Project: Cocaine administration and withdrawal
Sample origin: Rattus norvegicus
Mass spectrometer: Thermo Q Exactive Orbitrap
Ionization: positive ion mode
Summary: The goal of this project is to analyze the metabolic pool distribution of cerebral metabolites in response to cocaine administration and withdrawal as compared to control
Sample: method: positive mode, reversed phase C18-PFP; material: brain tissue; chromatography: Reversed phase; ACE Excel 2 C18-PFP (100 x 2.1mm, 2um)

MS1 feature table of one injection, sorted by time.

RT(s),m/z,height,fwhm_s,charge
32,146.2,9.4e5,4,-
33,138.1,4.8e5,3,-
33,180.9,1.6e5,4,-
33,246.8,1.6e5,4,-
33,166.9,5.8e5,4,-
34,123.0,7.1e6,4,1
34,150.9,3.4e6,4,1
34,136.9,2.0e6,4,-
34,105.1,1.4e6,4,1
34,218.8,1.3e6,4,-
34,164.9,9.2e5,4,-
34,119.0,6.9e5,4,1
34,133.0,4.7e5,4,1
34,232.8,4.7e5,4,-
34,219.9,3.9e5,4,-
34,166.1,3.7e5,3,-
34,178.8,2.7e5,4,-
34,121.1,2.3e5,4,-
34,234.0,2.2e5,3,-
34,89.2,2.1e5,3,-
34,138.9,6.8e5,4,-
34,103.3,4.6e5,4,-
34,220.8,4.0e5,4,1
34,234.8,2.5e5,4,1
35,147.1,3.4e6,2,1
36,185.1,2.1e5,3,-
37,578.7,1.8e5,2,1
37,358.8,1.6e5,2,-
38,169.0,5.7e5,2,-
38,107.1,5.5e5,3,-
38,191.0,5.0e5,2,-
38,207.0,3.0e5,3,-
38,274.9,2.7e5,2,-
38,290.9,2.2e5,2,-
38,258.9,2.1e5,2,-
38,342.8,2.0e5,2,-
38,426.8,1.6e5,2,-
38,510.7,1.6e5,2,1
38,494.7,1.6e5,2,1
38,326.8,1.5e5,2,-
38,194.1,3.5e5,3,-
38,213.2,4.7e5,2,-
38,197.2,1.9e5,1,-
39,175.2,7.7e6,2,1
39,156.1,1.5e6,2,1
39,164.1,1.9e5,1,-
39,84.2,1.6e5,2,-
39,266.3,1.6e5,1,1
39,104.2,1.4e7,1,1
39,170.1,4.0e5,1,-
39,222.1,2.1e5,1,-
39,224.2,2.1e5,1,-
39,133.1,3.2e5,2,-
39,134.1,2.4e5,2,-
39,142.1,2.0e5,2,-
39,215.1,2.0e5,2,-
39,126.2,1.7e5,2,-
40,90.1,1.4e7,1,1
40,184.1,5.0e6,2,1
40,147.2,1.7e6,1,-
40,216.1,5.4e5,2,1
40,277.1,4.0e5,2,1
40,270.1,1.5e5,2,-
41,258.2,5.4e6,2,1
41,162.2,4.1e6,2,1
41,120.1,2.9e6,2,-
41,132.2,3.0e5,2,-
41,306.9,2.3e5,2,1
41,272.9,1.6e5,2,-
41,299.9,1.5e5,2,1
41,148.1,1.5e7,2,1
41,334.7,6.9e5,2,1
41,327.6,4.3e5,2,1
41,294.8,2.7e5,2,1
41,333.6,1.9e5,1,-
41,198.1,8.0e5,3,1
41,207.9,1.5e5,2,-
42,121.2,3.5e5,2,-
42,252.1,2.4e5,3,1
42,166.1,1.8e6,2,1
42,170.1,4.5e5,3,1
42,169.2,4.2e5,2,-
42,349.9,2.0e5,2,1
42,248.1,1.7e5,2,1
42,285.1,1.7e5,3,-
42,202.0,1.5e5,3,-
42,319.9,1.5e5,2,-
42,285.9,8.6e5,2,1
42,278.8,7.2e5,2,1
42,205.2,3.6e5,3,1
42,118.2,2.7e5,2,-
43,146.2,6.5e5,2,-
43,440.8,5.6e5,2,1
43,310.1,4.9e5,2,1
43,191.1,3.8e5,2,1
43,173.1,2.8e5,2,-
43,282.1,2.0e5,2,1
43,99.1,1.9e5,3,-
44,782.7,4.2e5,2,1
44,153.0,3.5e5,4,-
44,514.8,3.0e5,2,1
44,127.1,3.0e5,2,1
44,666.7,1.5e5,2,1
44,93.1,1.7e7,6,1
44,111.0,1.7e6,6,1
44,104.2,1.4e6,2,1
44,124.9,1.2e6,6,-
44,684.8,1.0e6,2,1
44,360.0,5.5e5,4,1
44,701.8,3.3e5,2,1
44,684.2,2.0e5,2,-
44,124.2,1.7e5,3,-
44,185.0,2.5e6,3,1
44,110.2,1.4e6,6,-
44,203.2,1.2e6,2,1
44,157.2,1.5e5,2,1
45,162.1,6.5e5,2,-
45,207.7,6.2e5,2,1
45,222.1,2.7e5,5,-
45,503.8,1.5e5,2,-
45,116.1,2.8e7,2,1
45,230.9,2.3e6,2,1
45,457.8,4.0e5,2,1
45,337.0,1.6e5,2,1
46,230.3,2.2e5,3,-
48,272.0,1.5e6,2,1
49,508.8,9.3e5,2,1
49,525.7,3.1e5,2,1
49,255.0,1.9e5,2,-
49,758.1,2.0e5,2,-
49,775.5,1.6e5,3,1
49,758.8,4.6e5,3,1
49,198.1,2.1e5,5,-
50,175.1,2.1e6,2,-
50,504.7,3.8e5,2,1
50,486.7,3.2e5,3,1
50,522.0,1.1e6,3,1
50,168.1,1.9e5,2,-
51,306.1,2.0e5,2,1
51,176.2,2.9e5,3,1
52,123.1,1.8e5,2,-
52,255.0,2.8e6,2,1
53,150.1,1.1e6,2,1
54,666.9,9.1e5,2,1
54,683.9,7.5e5,3,1
54,683.3,1.7e5,2,-
55,102.2,1.8e5,12,-
55,278.1,7.3e5,2,1
55,160.2,3.4e5,2,1
56,368.9,2.4e5,2,1
57,434.0,2.2e5,3,1
57,136.1,1.7e5,2,-
57,174.1,4.1e5,2,1
57,666.8,6.0e5,2,1
58,784.1,9.1e5,3,1
59,118.1,3.8e7,2,1
59,234.9,1.5e6,2,1
59,234.2,2.4e5,2,-
59,360.5,1.7e5,1,-
59,244.1,5.4e5,2,1
59,486.9,1.6e5,2,1
60,146.2,8.6e5,3,1
62,130.1,8.3e5,2,1
63,113.1,2.8e5,2,-
63,104.2,1.9e5,3,-
63,189.2,2.4e5,2,1
64,846.0,8.0e5,4,1
64,828.1,2.1e5,5,-
64,324.0,1.5e5,2,1
64,828.9,8.9e5,4,1
65,256.2,1.6e5,2,1
65,338.8,1.5e5,1,1
66,170.1,8.3e6,2,1
66,998.0,4.4e5,2,1
66,130.2,2.8e5,2,-
67,176.1,2.3e5,2,1
67,169.1,1.3e6,3,-
67,336.8,6.0e5,2,1
67,672.4,4.1e5,2,-
67,504.4,3.1e5,2,1
68,124.1,8.4e5,1,-
68,153.1,2.0e7,2,1
68,488.5,1.8e5,2,-
68,107.2,1.5e5,2,-
68,304.7,1.7e5,3,-
69,150.1,7.0e6,2,1
69,198.1,6.8e5,2,1
69,102.2,2.5e5,19,-
70,280.1,5.3e6,2,1
70,149.0,1.0e6,2,-
70,166.1,9.2e5,2,1
70,990.9,3.6e5,4,-
70,137.1,1.1e6,2,1
70,123.1,2.7e5,2,-
70,230.2,2.1e5,2,1
70,114.2,6.7e5,2,1
71,93.1,1.1e6,3,1
74,282.2,2.2e5,2,1
74,675.2,1.8e5,2,1
74,666.6,1.6e5,3,1
75,748.3,2.1e5,4,1
75,739.2,5.1e5,2,1
75,316.2,3.4e5,2,-
75,747.6,2.6e5,3,-
75,756.3,2.3e5,3,1
75,820.0,3.6e5,3,-
75,837.8,1.9e5,3,-
75,837.1,1.8e5,3,1
75,829.3,1.7e5,4,-
76,828.6,4.9e5,2,1
76,901.2,4.5e5,3,-
76,982.0,2.3e5,2,-
76,918.4,1.9e5,2,1
76,991.3,1.7e5,2,1
77,202.2,2.8e5,2,1
77,990.6,1.9e5,2,-
77,900.8,1.6e5,3,-
77,901.7,1.4e5,3,1
77,153.1,7.3e5,2,1
77,312.1,4.4e5,3,1
77,124.1,3.4e5,2,-
77,259.1,3.2e5,2,1
77,139.0,1.6e5,3,-
78,348.1,4.3e5,1,1
78,107.1,2.8e5,2,1
78,391.0,1.8e5,1,1
78,130.1,4.4e5,3,-
78,332.1,1.6e5,3,1
78,330.8,1.6e5,1,-
78,225.1,6.5e6,2,1
78,223.1,3.2e5,2,-
78,353.7,2.2e5,1,1
78,162.1,1.5e5,3,-
79,241.2,2.8e5,9,1
79,288.9,1.6e5,3,1
80,233.2,3.1e5,2,1
80,374.2,2.0e5,2,-
80,488.7,6.9e5,2,1
80,190.1,2.4e5,2,1
80,673.6,2.0e5,2,1
81,186.1,6.0e6,2,1
81,429.8,8.9e5,2,1
81,429.0,2.6e5,2,-
81,375.0,1.8e5,2,-
81,425.7,1.8e5,1,1
81,182.2,1.2e6,2,1
81,245.1,1.1e6,3,1
82,118.2,5.6e5,14,-
82,326.2,1.5e5,2,1
83,196.1,5.4e5,2,1
83,174.2,1.5e5,2,-
83,119.1,8.4e5,2,1
83,136.0,4.1e5,2,-
83,150.9,2.1e5,2,-
84,238.1,9.4e5,2,1
84,181.2,1.8e5,4,-
85,386.0,2.6e5,2,1
85,346.0,2.4e5,2,1
85,260.2,1.9e5,2,-
86,145.1,6.8e5,6,1
86,135.1,2.4e5,2,-
86,152.1,1.9e5,2,-
87,268.2,2.3e5,2,-
88,537.9,5.2e5,2,1
88,252.1,3.8e5,2,1
88,132.1,3.5e7,2,1
88,262.8,1.7e6,2,1
88,86.2,3.5e5,2,-
88,262.0,2.2e5,2,-
89,276.0,3.2e5,2,1
90,284.0,1.3e6,2,1
90,269.0,2.7e6,2,1
90,536.8,2.0e6,2,1
90,551.8,8.2e5,1,1
91,399.7,1.0e6,2,1
91,402.8,1.0e6,2,1
91,402.1,3.1e5,2,-
91,135.1,2.0e7,2,1
91,265.9,1.3e6,2,-
91,265.3,3.4e5,2,-
91,89.2,2.0e5,2,-
92,132.2,3.6e7,2,1
92,262.8,1.8e6,2,1
92,86.2,2.8e5,3,1
92,262.2,3.5e5,3,-
95,159.1,3.4e5,2,1
95,126.1,2.6e5,2,-
96,294.1,4.9e6,2,1
96,194.1,3.0e5,2,-
96,212.0,2.8e5,2,1
97,180.2,5.3e5,2,1
98,371.1,5.7e5,2,1
98,288.2,2.3e5,6,1
98,285.0,2.3e5,2,1
100,183.1,2.2e5,2,-
101,198.1,2.6e5,2,1
101,285.1,1.8e5,2,-
102,145.2,4.3e5,19,-
105,209.1,1.2e7,2,1
105,416.8,5.3e5,2,1
105,298.0,1.7e5,2,1
105,525.4,2.0e5,2,1
109,290.1,1.6e5,2,1
110,273.1,2.1e5,2,-
110,408.9,1.8e5,2,1
111,413.9,1.8e5,2,1
111,239.1,3.0e5,2,1
112,360.1,3.6e5,2,1
112,174.2,1.8e7,2,1
112,347.1,4.5e5,4,1
112,346.3,2.4e5,2,-
112,128.3,1.7e5,2,-
112,347.0,4.6e5,3,1
113,339.1,2.8e5,4,1
113,247.1,2.4e5,2,1
113,151.3,2.0e5,2,-
114,166.1,3.8e7,2,1
114,330.8,1.8e6,2,1
114,120.2,2.3e5,2,1
114,198.1,3.2e6,2,1
116,328.1,2.2e6,2,1
116,360.2,2.8e5,2,1
118,520.0,6.3e5,2,1
119,269.1,3.7e5,2,1
119,196.1,3.3e5,2,-
120,249.3,6.6e5,8,1
121,594.1,1.8e5,3,1
122,220.1,3.5e6,1,1
122,461.0,1.8e5,1,1
122,438.6,1.5e5,1,1
122,451.6,1.5e5,2,-
122,384.1,7.8e5,2,1
123,358.0,1.8e6,2,1
123,374.9,1.2e6,2,1
123,714.8,7.2e5,2,1
123,473.2,1.9e5,2,-
124,316.3,1.6e5,2,1
124,386.1,2.4e5,2,1
124,342.0,1.6e5,2,1
126,189.2,1.8e5,2,1
126,418.1,1.7e5,3,-
126,438.9,3.1e5,2,-
127,625.1,2.3e5,4,-
128,469.4,1.7e6,2,-
128,375.8,5.6e5,2,-
129,357.9,2.7e5,2,1
129,162.1,2.3e5,2,-
129,519.9,1.7e5,2,-
130,316.1,1.6e5,2,1
132,367.1,8.7e5,2,1
133,210.1,1.4e7,2,1
133,196.2,1.1e6,2,1
133,419.0,6.7e5,2,1
133,405.0,4.9e5,2,1
134,413.9,6.1e5,2,1
134,301.3,3.4e5,2,1
134,471.9,4.6e5,2,-
134,399.9,2.9e5,2,1
134,96.2,1.6e5,4,-
134,205.1,3.0e7,2,1
134,408.9,2.2e6,2,1
134,188.2,3.9e5,2,1
134,707.0,3.8e5,2,1
134,354.2,1.5e5,3,1
135,408.3,4.6e5,2,-
135,816.7,1.8e5,1,-
137,431.3,1.8e5,2,-
138,465.0,6.9e5,2,-
138,696.7,3.4e5,2,1
139,459.6,1.7e5,3,-
139,301.3,1.0e6,2,1
141,253.3,1.5e5,6,-
142,508.0,2.7e5,2,-
142,507.2,1.6e5,3,-
142,130.2,2.6e6,2,1
143,574.3,2.4e5,2,1
143,592.9,2.0e5,2,1
144,397.9,3.0e5,2,1
145,146.2,1.6e5,2,-
147,616.7,2.4e5,2,-
148,300.1,3.3e5,2,-
148,114.2,2.9e5,3,1
149,596.3,3.9e5,2,-
149,477.2,1.7e5,2,-
149,794.6,1.6e5,2,-
150,359.4,1.7e5,2,-
150,440.3,2.9e5,2,1
151,653.2,1.8e5,2,-
151,435.9,3.1e5,2,-
151,227.2,2.2e5,19,-
151,652.9,1.8e5,3,-
152,469.6,1.5e6,2,-
152,704.3,5.0e5,2,1
152,703.6,5.3e5,2,-
153,197.1,6.0e5,2,-
153,198.1,2.2e5,2,-
154,170.2,2.0e6,2,1
154,416.1,1.5e6,3,1
154,187.0,6.0e5,2,1
154,359.1,2.8e5,2,-
